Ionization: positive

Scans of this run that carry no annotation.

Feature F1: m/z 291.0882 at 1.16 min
> 98.094 78
> 114.945 82
> 116.969 85
> 121.957 104
> 123.042 669
> 124.044 88
> 125.061 95
> 127.039 114
> 139.038 999
> 140.064 72
> 143.046 114
> 143.115 147
> 145.050 69
> 147.044 75
> 151.037 124
> 155.955 95
> 159.086 82
> 161.944 55
> 165.050 88
> 179.070 78
> 192.058 75
> 194.074 78
> 207.067 166
> 226.067 75
> 228.990 62
> 234.139 59
> 242.058 62
> 248.886 118
> 251.044 104
> 252.028 59
> 256.156 91
> 259.118 173
> 260.019 98
> 260.990 78
> 289.090 72
> 289.211 118

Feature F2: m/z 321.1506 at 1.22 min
> 83.009 16
> 89.058 32
> 107.071 21
> 111.077 15
> 115.963 16
> 126.062 15
> 140.116 23
> 160.135 14
> 169.078 16
> 177.019 15
> 177.050 25
> 195.062 24
> 195.096 14
> 199.039 20
> 207.087 21
> 223.041 16
> 223.095 19
> 223.128 16
> 225.104 15
> 246.049 24
> 260.040 19
> 261.103 16
> 265.043 21
> 268.980 21
> 271.109 19
> 276.151 16
> 277.146 18
> 278.213 16
> 280.178 67
> 281.028 17
> 294.075 16
> 303.141 200
> 304.135 19
> 319.055 20
> 319.137 338
> 321.152 999

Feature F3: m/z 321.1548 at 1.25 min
> 123.044 89
> 159.080 74
> 160.113 80
> 165.087 55
> 173.052 65
> 174.057 86
> 174.905 52
> 188.052 52
> 202.933 68
> 207.100 77
> 217.047 102
> 223.097 59
> 227.002 55
> 237.855 62
> 242.047 71
> 245.040 102
> 250.934 55
> 258.066 55
> 276.094 80
> 280.179 204
> 285.164 92
> 288.084 55
> 300.105 49
> 303.138 296
> 319.131 287
> 319.172 55
> 321.150 999

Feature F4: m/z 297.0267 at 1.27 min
> 95.064 67
> 95.084 102
> 101.060 64
> 113.059 112
> 121.039 73
> 123.113 89
> 126.052 64
> 129.089 191
> 133.052 67
> 133.089 86
> 151.041 54
> 151.083 67
> 175.097 54
> 181.086 83
> 187.030 112
> 190.082 99
> 193.046 77
> 193.084 61
> 195.089 67
> 195.125 61
> 201.860 64
> 205.048 80
> 215.069 73
> 219.213 54
> 223.099 80
> 233.075 67
> 239.234 73
> 259.082 67
> 260.063 73
> 277.101 67
> 281.131 70
> 285.141 96
> 292.987 102
> 295.120 105
> 297.031 999

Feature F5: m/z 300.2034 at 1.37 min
> 89.058 179
> 90.063 62
> 125.094 111
> 133.087 270
> 137.062 319
> 141.057 81
> 141.969 91
> 151.016 75
> 155.036 68
> 165.051 72
> 172.978 65
> 177.108 163
> 183.098 81
> 187.959 85
> 189.091 75
> 195.124 111
> 198.962 85
> 205.127 52
> 207.101 72
> 216.071 65
> 221.063 166
> 221.142 65
> 229.107 72
> 239.144 62
> 248.883 107
> 255.037 104
> 257.236 72
> 275.036 55
> 282.030 68
> 282.070 78
> 283.179 999
> 284.177 137
> 285.164 55

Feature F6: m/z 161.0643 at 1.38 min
> 109.027 109
> 115.007 136
> 115.960 92
> 120.037 119
> 125.001 58
> 129.032 208
> 135.046 119
> 139.031 78
> 147.047 239
> 148.051 123
> 161.065 999

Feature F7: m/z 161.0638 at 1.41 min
> 86.077 83
> 89.940 68
> 96.993 56
> 100.991 89
> 113.034 83
> 123.009 86
> 126.043 62
> 129.040 104
> 130.963 71
> 137.006 53
> 137.047 83
> 138.041 56
> 139.018 98
> 139.052 282
> 142.933 68
> 142.998 47
> 146.939 53
> 147.050 113
> 161.064 999

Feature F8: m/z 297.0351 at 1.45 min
> 89.060 659
> 97.024 425
> 128.054 425
> 133.085 786
> 137.047 382
> 161.058 574
> 161.094 574
> 162.936 446
> 167.065 638
> 171.034 382
> 171.118 425
> 177.111 871
> 180.946 659
> 193.091 765
> 195.039 510
> 196.939 510
> 199.996 446
> 217.075 489
> 221.141 531
> 222.152 786
> 223.078 638
> 225.095 765
> 240.240 425
> 242.060 510
> 245.930 510
> 252.145 489
> 253.254 404
> 254.061 702
> 257.009 404
> 257.059 956
> 268.056 425
> 276.025 425
> 283.052 574
> 283.120 574
> 283.169 999
> 295.154 659

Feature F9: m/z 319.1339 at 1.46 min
> 116.048 108
> 123.042 59
> 139.978 56
> 145.029 62
> 147.005 53
> 151.113 53
> 153.018 62
> 155.049 79
> 159.073 56
> 161.063 97
> 174.099 64
> 182.998 64
> 192.106 53
> 193.084 64
> 199.065 126
> 209.050 79
> 215.071 132
> 233.063 67
> 241.054 94
> 259.116 56
> 260.006 79
> 263.143 67
> 275.053 53
> 282.168 73
> 303.149 155
> 317.133 94
> 319.135 999

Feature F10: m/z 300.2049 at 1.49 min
> 89.057 127
> 95.047 24
> 116.066 23
> 122.038 20
> 133.085 97
> 137.055 103
> 147.060 32
> 151.039 19
> 165.013 24
> 165.058 19
> 172.990 22
> 174.995 25
> 177.093 22
> 177.115 82
> 191.063 27
> 195.122 88
> 196.129 29
> 199.110 20
> 199.965 31
> 203.131 19
> 211.031 22
> 221.139 28
> 247.064 24
> 249.900 19
> 253.041 19
> 257.230 21
> 263.119 23
> 272.020 19
> 273.084 20
> 283.088 29
> 283.175 999
> 284.109 29
> 284.179 173
> 285.180 30
> 292.070 31
> 300.204 21

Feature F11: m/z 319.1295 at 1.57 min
> 113.048 530
> 136.935 449
> 152.106 367
> 159.081 653
> 167.083 428
> 176.105 836
> 186.993 428
> 190.055 490
> 199.071 815
> 213.089 367
> 223.101 469
> 230.066 673
> 231.087 388
> 239.097 367
> 239.937 592
> 243.019 612
> 248.932 510
> 251.080 388
> 258.151 347
> 261.133 408
> 262.130 367
> 264.140 326
> 267.112 449
> 272.183 326
> 275.110 347
> 276.959 388
> 281.100 428
> 294.979 469
> 299.106 428
> 300.026 449
> 301.128 428
> 303.077 469
> 303.145 999
> 317.150 326
> 317.375 775

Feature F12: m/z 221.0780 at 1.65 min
> 83.046 79
> 108.084 47
> 136.115 59
> 139.075 135
> 167.068 53
> 177.047 65
> 185.079 138
> 191.097 59
> 195.066 62
> 198.975 79
> 221.079 999
